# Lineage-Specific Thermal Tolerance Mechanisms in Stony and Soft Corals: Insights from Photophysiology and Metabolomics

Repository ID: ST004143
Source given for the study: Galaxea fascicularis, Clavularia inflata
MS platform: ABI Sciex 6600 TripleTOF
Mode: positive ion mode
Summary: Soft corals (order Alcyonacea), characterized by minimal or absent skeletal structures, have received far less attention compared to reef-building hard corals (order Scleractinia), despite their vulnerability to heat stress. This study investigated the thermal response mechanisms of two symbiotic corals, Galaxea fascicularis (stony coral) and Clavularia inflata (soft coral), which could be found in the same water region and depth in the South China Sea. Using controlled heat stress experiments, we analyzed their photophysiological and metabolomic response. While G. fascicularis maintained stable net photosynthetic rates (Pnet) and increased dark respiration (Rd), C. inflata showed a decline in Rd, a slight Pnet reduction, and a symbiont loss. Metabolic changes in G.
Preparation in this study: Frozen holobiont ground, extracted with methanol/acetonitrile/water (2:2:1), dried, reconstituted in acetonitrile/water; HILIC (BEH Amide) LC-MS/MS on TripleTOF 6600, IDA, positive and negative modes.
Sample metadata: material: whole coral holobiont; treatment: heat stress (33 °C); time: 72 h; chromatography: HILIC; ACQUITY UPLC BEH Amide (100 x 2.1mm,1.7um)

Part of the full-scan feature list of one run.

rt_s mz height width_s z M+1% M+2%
103 184.087 1.3e6 57 - - -
103 303.268 9.6e5 7 - - -
103 389.266 9.5e5 5 - - -
103 164.107 9.3e5 7 - - -
103 87.068 8.7e5 19 - - -
103 96.081 2.1e6 78 - - -
103 159.067 1.6e6 74 - - -
103 87.064 1.3e6 16 - - -
103 226.108 1.2e6 54 - - -
103 88.051 9.2e5 11 - - -
104 568.382 7.4e6 7 1 30 -
104 798.591 1.8e6 23 - - -
104 389.352 1.1e6 8 - - -
104 584.355 1.0e6 5 - - -
104 165.102 9.7e5 9 - - -
105 126.077 7.0e6 15 - - -
105 800.681 3.7e6 22 1 43 -
105 85.399 3.4e6 9 - - -
105 450.379 1.8e6 9 - - -
105 532.384 1.8e6 5 - - -
105 125.090 1.3e6 26 - - -
105 128.082 1.0e6 5 - - -
105 800.701 3.7e6 30 - - -
105 164.118 1.7e6 13 - - -
105 311.236 1.6e6 7 - - -
105 97.028 8.1e5 5 - - -
106 403.284 5.8e6 7 1 35 -
106 102.091 3.4e6 46 - - -
106 86.952 2.5e6 11 - - -
106 84.286 2.2e6 6 - - -
106 139.123 9.3e5 3 - - -
106 115.050 8.6e5 15 - - -
107 297.185 5.4e6 3 - - -
107 294.279 3.5e6 5 - - -
107 804.620 3.3e6 24 - - -
107 582.364 2.0e6 8 - - -
107 312.290 1.5e6 7 - - -
107 143.082 1.1e6 11 - - -
107 89.179 3.2e6 15 - - -
107 801.705 2.0e6 16 - - -
107 159.092 2.0e6 26 - - -
107 815.628 1.6e6 25 - - -
107 87.064 1.3e6 5 - - -
107 764.521 1.2e6 7 - - -
107 267.211 1.1e6 7 - - -
107 201.164 9.1e5 5 - - -
107 177.077 8.4e5 6 - - -
108 754.574 2.2e6 34 1 49 -
108 87.400 2.1e6 11 - - -
108 385.143 1.3e6 9 - - -
108 81.045 1.3e6 12 - - -
108 89.619 9.9e5 8 - - -
109 260.113 3.3e6 9 - - -
109 101.107 9.1e5 18 - - -
109 377.268 7.5e6 6 1 24 -
109 88.954 5.1e6 26 - - -
109 822.586 4.8e6 28 1 48 -
109 85.399 3.4e6 9 - - -
109 741.562 2.9e6 20 - - -
109 86.953 2.5e6 10 - - -
109 556.348 1.8e6 9 - - -
109 432.280 1.6e6 7 - - -
109 152.082 1.5e6 96 - - -
109 147.092 1.5e6 83 - - -
109 574.396 1.4e6 20 - - -
109 561.304 1.3e6 3 - - -
109 84.621 1.0e6 4 - - -
109 227.129 9.5e5 11 - - -
109 200.153 8.2e5 17 - - -
110 280.263 5.5e6 6 - - -
110 84.286 3.9e6 4 - - -
110 285.221 2.3e6 8 - - -
110 245.226 1.7e6 7 - - -
110 136.062 1.4e6 22 - - -
110 751.548 1.0e6 7 - - -
110 106.065 8.8e5 7 - - -
111 804.551 2.3e6 31 - - -
111 175.050 1.7e6 29 - - -
111 337.274 1.6e6 5 - - -
111 157.101 1.2e6 12 - - -
111 743.577 6.1e6 25 - - -
111 263.237 2.9e6 5 - - -
111 542.333 2.5e6 7 - - -
111 131.086 2.3e6 7 - - -
111 298.274 2.0e6 7 - - -
111 214.109 1.7e6 83 - - -
111 183.117 1.6e6 9 - - -
111 175.112 1.5e6 7 - - -
111 554.333 1.2e6 4 - - -
111 189.127 1.2e6 5 - - -
111 84.063 9.9e5 13 - - -
111 271.206 8.7e5 4 - - -
111 767.539 8.4e5 9 - - -
112 313.274 1.2e7 7 1 20 -
112 275.200 4.6e6 7 - - -
112 173.132 4.6e6 7 - - -
112 549.246 3.4e6 9 - - -
112 105.070 3.4e6 9 - - -
112 331.284 3.4e6 5 - - -
112 161.132 2.7e6 6 - - -
112 95.086 2.4e6 7 - - -
112 363.253 2.1e6 10 - - -
112 282.120 2.0e6 7 - - -
112 85.511 1.7e6 30 - - -
112 524.416 1.4e6 5 - - -
112 355.284 1.4e6 5 - - -
112 730.573 1.3e6 19 1 60 -
112 522.379 1.3e6 7 - - -
112 229.159 1.2e6 7 - - -
113 772.576 1.2e7 16 1 51 -
113 800.566 9.9e6 19 - - -
113 535.288 9.0e6 6 1 33 -
113 740.559 6.5e6 15 - - -
113 781.556 6.0e6 20 - - -
113 282.279 4.5e6 6 1 21 -
113 796.584 3.8e6 19 1 64 -
113 515.319 3.6e6 6 1 29 -
113 777.609 3.5e6 15 - - -
113 130.050 2.4e6 7 - - -
113 119.086 2.2e6 9 - - -
113 133.101 2.0e6 7 - - -
113 511.290 1.8e6 6 - - -
113 510.364 1.7e6 8 - - -
113 187.112 1.6e6 7 - - -
113 551.261 1.3e6 5 - - -
113 135.117 1.3e6 9 - - -
113 147.117 1.2e6 6 - - -
113 532.347 1.2e6 7 - - -
113 662.471 1.2e6 16 - - -
113 771.566 1.1e6 7 - - -
113 347.221 9.1e5 4 - - -
113 334.246 9.0e5 9 - - -
113 778.536 8.8e5 8 - - -
113 215.179 1.2e7 7 1 19 -
113 774.594 1.0e7 18 1 48 -
113 241.195 9.8e6 6 1 24 -
113 229.195 8.9e6 7 1 18 -
113 331.227 6.5e6 5 1 19 -
113 493.280 5.3e6 7 1 35 -
113 353.269 5.2e6 8 1 36 -
113 175.148 4.7e6 6 - - -
113 91.054 4.4e6 8 - - -
113 213.164 4.1e6 7 - - -
113 87.400 2.8e6 12 - - -
113 171.117 2.7e6 7 - - -
113 768.554 2.3e6 11 1 64 -
113 187.148 2.2e6 7 - - -
113 81.070 2.1e6 6 - - -
113 145.101 2.1e6 7 - - -
113 754.536 2.0e6 11 - - -
113 140.071 1.9e6 7 - - -
113 169.101 1.9e6 5 - - -
113 124.076 1.8e6 7 - - -
113 889.602 1.8e6 7 - - -
113 163.148 1.7e6 7 - - -
113 185.132 1.7e6 8 - - -
113 117.070 1.5e6 9 - - -
113 87.176 1.4e6 22 - - -
113 794.569 1.3e6 30 - - -
113 199.148 1.0e6 3 - - -
113 216.124 9.3e5 11 - - -
114 124.087 1.2e7 8 - - -
114 530.333 1.2e7 7 1 34 -
114 757.556 9.3e6 18 - - -
114 84.286 6.4e6 16 - - -
114 152.071 4.7e6 5 - - -
114 261.221 3.6e6 6 - - -
114 159.117 3.5e6 6 - - -
114 780.635 3.5e6 7 1 66 -
114 650.439 2.4e6 11 1 44 -
114 86.097 2.3e6 41 - - -
114 612.445 1.9e6 7 - - -
114 794.650 1.8e6 8 - - -
114 544.348 1.7e6 5 - - -
114 730.344 1.7e6 4 - - -
114 160.097 1.6e6 7 - - -
114 618.581 1.6e6 4 - - -
114 87.512 1.5e6 18 - - -
114 626.460 1.4e6 6 - - -
114 109.028 1.4e6 13 - - -
114 276.268 1.2e6 11 - - -
114 201.127 1.2e6 5 - - -
114 161.096 1.1e6 3 - - -
114 109.101 1.1e6 11 - - -
115 776.604 7.5e6 17 - - -
115 500.394 3.2e6 13 - - -
115 661.467 2.5e6 14 - - -
115 321.242 1.9e6 6 - - -
115 604.478 1.8e6 5 - - -
115 590.462 1.6e6 6 - - -
115 614.402 1.5e6 9 - - -
115 470.326 1.4e6 3 - - -
115 791.622 1.2e6 14 - - -
115 939.548 1.1e6 4 - - -
115 586.556 4.7e6 7 1 51 -
115 778.611 1.3e6 13 - - -
115 189.089 1.3e6 7 - - -
115 773.623 1.2e6 33 - - -
116 604.566 6.9e6 7 1 39 -
116 979.637 3.0e6 10 1 76 -
116 339.253 2.9e6 4 - - -
116 888.597 1.8e6 20 - - -
116 405.213 1.7e6 16 - - -
116 590.551 1.7e6 9 - - -
116 1007.671 1.4e6 10 - - -
116 903.716 1.4e6 7 1 70 -
116 785.630 1.3e6 7 - - -
117 201.078 4.4e6 9 - - -
117 84.397 2.8e6 17 - - -
117 998.677 2.5e6 7 1 45 -
117 285.242 1.7e6 5 - - -
117 238.033 1.5e6 8 - - -
117 359.265 1.4e6 7 - - -
117 324.145 1.1e6 7 - - -
117 184.087 9.6e5 17 - - -
117 993.693 6.7e6 10 1 66 21
117 752.603 5.1e6 8 1 53 -
117 875.684 3.5e6 9 1 64 -
117 981.653 3.4e6 10 1 51 -
117 1005.646 2.3e6 7 - - -
117 770.564 1.5e6 11 - - -
117 119.120 1.2e6 5 - - -
117 941.662 1.2e6 7 - - -
117 184.079 1.2e6 13 - - -
117 138.058 1.1e6 5 - - -
117 913.734 1.0e6 7 - - -
118 199.078 6.1e6 10 - - -
118 512.267 4.1e6 4 - - -
118 833.596 3.4e6 28 - - -
118 795.502 2.9e6 4 - - -
118 929.624 1.9e6 8 - - -
118 433.107 1.7e6 7 - - -
118 738.587 1.4e6 7 - - -
118 773.518 1.3e6 4 - - -
118 939.644 1.3e6 7 - - -
118 191.129 1.0e6 8 - - -
118 254.129 9.4e5 5 - - -
119 609.250 9.7e6 6 1 23 16
119 242.117 8.2e6 9 - - -
119 256.132 7.8e6 9 - - -
119 983.672 6.0e6 10 1 67 -
119 965.664 4.2e6 10 1 65 -
119 997.676 3.8e6 7 - - -
119 84.510 3.8e6 23 - - -
119 806.321 3.0e6 6 1 34 -
119 877.696 3.0e6 9 1 46 -
119 333.159 2.8e6 8 - - -
119 402.162 2.1e6 6 - - -
119 953.625 2.1e6 9 1 61 -
119 323.149 1.8e6 11 - - -
119 184.108 1.5e6 5 - - -
119 547.234 1.4e6 7 - - -
119 257.128 1.4e6 10 - - -
119 750.586 1.3e6 11 - - -
119 205.084 8.8e5 5 - - -
119 762.591 1.2e7 26 - - -
119 562.431 8.1e6 6 1 40 -
119 746.568 6.7e6 16 1 48 40
119 906.410 2.9e6 5 1 49 -
119 84.081 2.7e6 22 - - -
119 85.089 1.9e6 8 - - -
119 1003.635 1.9e6 7 - - -
119 744.553 1.5e6 16 1 75 -
119 781.484 1.3e6 5 - - -
119 498.378 1.2e6 5 - - -
120 584.413 6.6e6 7 1 36 -
120 530.493 2.3e6 5 - - -
120 630.180 1.9e6 8 - - -
120 98.097 1.7e6 84 - - -
120 724.572 1.2e6 5 - - -
120 215.104 1.2e6 15 - - -
120 930.629 1.0e6 3 - - -
120 791.621 8.2e5 4 - - -
120 513.269 8.1e5 5 - - -
121 710.557 1.1e7 5 1 55 13
121 401.159 9.6e6 8 - - -
121 98.060 4.4e6 11 - - -
121 389.352 3.9e6 4 - - -
121 184.046 3.5e6 7 - - -
121 416.279 2.0e6 11 - - -
121 127.039 1.8e6 10 - - -
121 1009.685 1.6e6 9 - - -
121 168.065 1.2e7 9 - - -
121 96.044 1.1e7 9 - - -
121 398.326 8.9e6 5 1 28 -
121 767.470 5.1e6 6 1 47 16
121 745.488 3.0e6 5 1 38 -
121 277.227 3.0e6 4 - - -
121 80.050 2.2e6 98 - - -
121 496.363 2.1e6 9 - - -
121 357.132 1.9e6 5 - - -
121 196.169 1.3e6 3 - - -
121 81.034 1.1e6 5 - - -
121 98.079 9.0e5 7 - - -
122 586.371 6.0e6 5 1 29 -
122 290.269 4.5e6 21 - - -
122 720.553 1.9e6 11 - - -
122 97.029 1.5e6 10 - - -
122 110.060 1.4e6 69 - - -
122 749.576 1.2e6 11 - - -
122 520.333 8.4e5 7 - - -
122 75.055 8.2e5 9 - - -
123 842.590 1.1e7 16 1 47 -
123 735.572 3.3e6 14 - - -
123 534.488 2.8e6 5 - - -
123 730.537 2.5e6 12 1 60 -
123 799.597 2.3e6 11 - - -
123 178.134 1.1e6 7 - - -
123 110.097 9.9e5 7 - - -
123 696.541 6.5e6 5 1 45 -
123 556.382 6.0e6 5 1 44 -
123 534.400 5.6e6 5 1 34 -
123 516.478 1.7e6 4 - - -
123 558.317 1.2e6 9 - - -
123 125.090 8.8e5 5 - - -
124 474.379 2.5e6 9 - - -
124 81.045 1.6e6 26 - - -
124 828.573 1.5e6 10 1 63 -
124 905.595 1.4e6 18 - - -
124 162.066 1.2e6 11 - - -
124 215.129 8.1e5 5 - - -
125 734.567 7.5e6 15 - - -
125 88.514 3.6e6 4 - - -
125 707.541 1.9e6 11 - - -
125 151.098 1.2e6 20 - - -
125 255.090 9.0e5 7 - - -
125 207.124 9.0e5 9 - - -
125 122.081 8.1e5 9 - - -
125 520.385 2.6e6 5 - - -
125 760.649 2.5e6 8 1 71 -
125 375.260 1.3e6 15 - - -
125 738.660 1.2e6 20 - - -
125 199.098 1.2e6 20 - - -
125 390.264 1.0e6 3 - - -
125 194.154 9.5e5 12 - - -
125 178.097 9.3e5 5 - - -
125 177.077 9.1e5 11 - - -
126 126.077 5.6e6 13 - - -
126 814.627 3.7e6 29 1 43 -
126 542.367 3.2e6 5 1 36 -
126 609.451 9.9e5 7 - - -
127 706.537 4.3e6 11 - - -
127 946.552 2.2e6 15 - - -
127 757.619 1.8e6 16 - - -
127 950.581 1.7e6 13 - - -
127 163.087 1.2e6 11 - - -
127 88.076 1.1e6 16 - - -
127 736.573 1.1e6 13 - - -
127 830.574 1.0e6 7 - - -
127 124.087 1.2e7 22 - - -
127 732.614 1.2e7 14 1 54 -
127 758.632 4.2e6 10 1 51 -
127 892.630 2.2e6 13 1 64 -
127 746.632 1.7e6 9 - - -
127 806.621 1.2e6 18 - - -
127 506.312 1.2e6 4 - - -
127 97.051 1.1e6 9 - - -
127 113.082 8.2e5 3 - - -
127 291.272 8.1e5 6 - - -
128 760.642 2.3e6 13 1 78 -
128 345.206 2.2e6 6 - - -
128 860.600 2.0e6 18 1 51 -
128 96.956 1.9e6 6 - - -
128 781.620 1.9e6 7 - - -
128 723.633 1.8e6 12 - - -
128 175.050 1.5e6 22 - - -
128 154.061 1.5e6 18 - - -
128 158.071 1.1e6 20 - - -
128 115.050 9.9e5 9 - - -
128 177.066 9.0e5 11 - - -
128 373.183 8.8e5 6 - - -
128 100.059 8.2e5 6 - - -
128 972.568 3.2e6 13 1 72 -
128 975.587 2.6e6 11 1 41 -
128 118.086 1.6e6 6 - - -
128 947.556 1.2e6 13 - - -
128 692.521 9.8e5 5 - - -
129 776.580 1.2e7 10 1 55 -
129 856.610 2.1e6 3 - - -
129 363.251 2.1e6 11 - - -
129 724.643 1.6e6 21 - - -
129 78.287 1.5e6 13 - - -
129 97.040 1.4e6 21 - - -
129 850.592 1.2e6 14 1 51 -
129 191.129 8.6e5 8 - - -
130 778.597 5.8e6 10 1 38 -
130 814.590 4.3e6 10 1 52 -
130 752.589 4.0e6 8 1 54 -
130 452.247 3.8e6 3 - - -
130 448.342 3.7e6 11 1 38 -
130 756.618 3.5e6 10 - - -
130 948.567 2.9e6 15 1 70 -
130 780.614 2.8e6 7 - - -
130 586.330 2.2e6 3 - - -
130 347.221 1.8e6 17 - - -
130 678.508 1.3e6 7 - - -
130 992.593 1.1e6 10 - - -
130 635.467 1.1e6 12 - - -
130 153.113 8.9e5 11 - - -
130 730.599 1.1e7 15 1 53 -
